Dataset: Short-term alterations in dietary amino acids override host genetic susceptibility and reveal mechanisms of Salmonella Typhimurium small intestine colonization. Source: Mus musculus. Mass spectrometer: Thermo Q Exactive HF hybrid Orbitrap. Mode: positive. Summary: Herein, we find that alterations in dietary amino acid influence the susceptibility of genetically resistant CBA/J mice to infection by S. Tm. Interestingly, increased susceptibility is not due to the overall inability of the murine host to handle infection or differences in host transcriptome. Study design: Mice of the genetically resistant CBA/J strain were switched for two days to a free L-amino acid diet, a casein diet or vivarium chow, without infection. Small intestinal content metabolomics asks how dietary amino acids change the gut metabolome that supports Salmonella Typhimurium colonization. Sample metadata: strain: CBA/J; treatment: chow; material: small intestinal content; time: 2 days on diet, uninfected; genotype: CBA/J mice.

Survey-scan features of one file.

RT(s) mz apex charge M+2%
589 373.208 5.9e5 - -
589 275.171 4.5e5 - -
590 349.135 9.4e5 1 -
590 456.743 4.2e5 2 -
590 400.230 4.7e5 1 -
590 308.109 5.8e5 1 -
591 285.119 1.3e6 1 -
591 249.145 1.2e6 1 -
591 365.182 4.6e5 1 -
591 347.193 6.8e5 - -
593 406.157 4.3e5 - -
594 689.211 1.5e6 1 7
594 684.256 2.8e6 1 7
594 204.134 1.4e6 - -
594 305.109 5.4e5 1 -
595 386.167 1.2e6 1 -
595 337.203 6.4e5 - -
595 444.220 4.5e5 - -
595 277.140 6.6e5 1 -
595 314.146 1.6e6 1 -
595 277.151 1.1e6 - -
596 372.224 4.4e5 1 -
596 293.182 5.8e5 1 -
597 360.199 3.7e5 - -
597 376.146 1.5e6 - -
597 535.293 8.8e5 - -
597 545.279 5.4e5 - -
597 361.183 3.2e6 - -
597 318.130 1.3e6 1 3
597 707.221 5.7e5 - -
598 205.118 1.1e6 - -
598 181.071 4.2e5 - -
598 291.143 4.1e5 - -
598 343.123 2.6e6 1 -
598 365.105 2.0e6 1 3
598 304.150 9.1e5 1 -
598 344.182 8.8e5 1 -
598 163.060 5.3e5 - -
598 535.795 4.9e5 2 -
599 333.177 1.6e6 - -
599 460.240 8.3e5 - -
599 362.186 5.1e5 - -
599 265.176 3.4e6 1 -
599 337.172 3.1e6 1 -
599 243.109 2.6e6 1 4
599 385.183 1.1e6 1 -
599 341.157 4.2e5 - -
600 81.034 3.8e5 - -
600 521.293 5.9e5 - -
601 972.482 3.5e5 1 -
601 404.214 6.4e5 - -
601 519.192 3.2e6 1 -
601 563.796 1.0e6 2 -
601 541.174 7.4e5 1 -
601 515.257 6.6e5 1 -
601 683.396 6.5e5 2 -
601 233.124 4.6e5 - -
601 357.139 3.9e5 - -
601 195.086 3.9e5 - -
602 156.077 8.7e5 - -
602 305.182 8.0e5 1 -
603 289.162 2.5e6 1 -
603 74.096 3.1e6 - -
603 275.171 2.5e6 1 -
603 617.327 7.2e5 2 -
603 303.178 5.5e5 - -
603 529.273 6.5e5 - -
603 400.146 4.2e5 - -
604 518.780 6.6e5 2 -
604 621.322 3.7e5 - -
604 390.198 4.6e5 - -
604 332.193 4.1e5 1 -
604 363.115 5.1e5 1 -
605 377.203 4.8e5 1 -
605 361.208 5.1e5 1 -
605 335.120 3.8e5 - -
606 372.151 9.7e5 1 -
606 360.199 8.0e5 - -
606 387.162 5.7e5 1 -
606 359.229 5.2e5 - -
606 279.155 3.8e5 1 -
607 344.145 7.6e5 1 -
607 689.211 2.1e6 1 7
607 676.326 4.3e5 1 -
608 357.182 3.8e5 - -
608 543.271 1.3e6 2 -
608 449.239 3.8e5 - -
609 291.155 2.0e6 1 -
609 347.167 1.2e6 1 -
610 273.145 8.7e5 - -
610 838.405 7.2e5 2 -
610 300.130 4.8e5 1 -
610 359.156 5.3e5 1 -
611 234.145 3.4e6 1 -
611 224.176 6.0e5 1 -
611 261.156 2.9e6 - -
611 314.135 5.1e5 - -
611 362.131 8.6e5 1 -
612 261.156 3.3e6 1 -
612 251.160 2.5e6 - -
612 375.199 4.0e5 1 -
613 332.193 7.7e5 1 -
615 346.183 5.1e5 1 25
616 328.125 1.6e6 1 -
616 279.677 3.8e5 2 -
616 411.246 4.7e5 - -
617 74.096 2.9e6 - -
617 390.210 5.4e5 1 -
617 391.194 1.2e6 1 -
617 448.204 4.6e5 1 -
617 572.243 1.5e6 1 5
617 447.220 7.5e5 1 -
618 319.161 3.3e6 1 -
618 263.124 4.1e5 1 -
619 598.209 4.9e5 - -
619 335.193 3.9e5 - -
619 383.229 6.7e5 1 -
620 291.166 5.6e5 1 -
620 363.187 2.2e6 1 2
620 376.183 4.1e5 - -
620 389.214 7.8e5 1 -
621 298.188 1.1e6 1 -
621 399.162 8.5e5 1 -
621 412.194 6.9e5 1 -
621 360.199 3.7e5 1 -
621 341.218 3.5e5 1 -
621 318.177 3.9e5 1 -
621 110.009 3.0e6 - -
621 128.019 1.0e6 - -
621 689.211 1.0e6 1 8
621 153.033 1.9e6 - -
621 155.030 1.4e6 - -
621 169.046 1.1e6 - -
623 169.046 2.8e6 - -
623 73.532 7.1e5 - -
623 112.006 3.3e6 - -
624 130.017 1.0e6 - -
624 151.032 3.8e5 - -
624 684.256 3.5e6 1 9
624 82.538 2.4e6 - -
625 377.167 4.8e5 - -
625 689.198 9.8e5 1 -
625 73.532 1.1e6 - -
626 202.997 6.8e5 - -
626 146.030 6.1e5 1 -
626 83.536 3.7e5 - -
626 505.176 3.6e5 1 -
626 242.000 3.0e6 - -
626 243.997 9.0e5 1 -
626 238.155 5.5e5 - -
627 115.004 4.8e5 1 -
627 378.996 5.4e5 1 -
627 152.039 1.9e6 - -
627 355.980 6.3e5 1 -
628 337.969 1.9e6 - -
628 94.045 1.6e6 - -
628 243.000 8.1e5 1 -
628 182.962 7.6e5 - -
628 132.014 5.4e5 - -
628 83.536 4.3e5 - -
628 123.040 2.9e6 1 15
628 82.014 1.5e6 - -
628 224.990 1.4e6 - -
628 192.062 7.0e5 1 19
628 423.955 6.0e5 - -
628 83.038 4.6e5 - -
628 200.973 3.6e5 - -
628 339.967 7.7e5 1 -
628 338.970 7.4e5 1 26
628 283.026 6.6e5 - -
628 309.974 5.1e5 - -
628 296.943 4.7e5 - -
628 268.948 4.3e5 - -
628 549.768 3.8e5 2 -
628 242.000 3.3e6 1 3
628 225.987 1.7e6 1 11
628 73.532 1.2e6 - -
629 156.031 6.8e5 1 -
629 616.773 4.6e5 - -
629 204.995 4.0e5 - -
629 244.024 3.6e5 - -
629 347.167 1.2e6 1 -
629 109.025 6.1e5 - -
629 82.538 3.0e6 - -
629 123.040 2.4e6 - -
629 316.977 1.1e6 1 33
629 203.998 4.1e5 1 -
630 202.997 3.4e6 1 12
630 130.017 1.2e6 - -
630 596.240 5.6e5 1 -
630 116.001 5.5e5 - -
630 83.038 4.3e5 - -
630 221.008 4.8e5 - -
630 161.971 3.6e5 - -
630 522.203 2.1e6 1 -
630 192.062 5.9e5 - -
630 319.161 1.1e6 1 -
631 169.046 3.0e6 - -
631 331.135 4.4e5 1 -
632 152.039 1.6e6 1 -
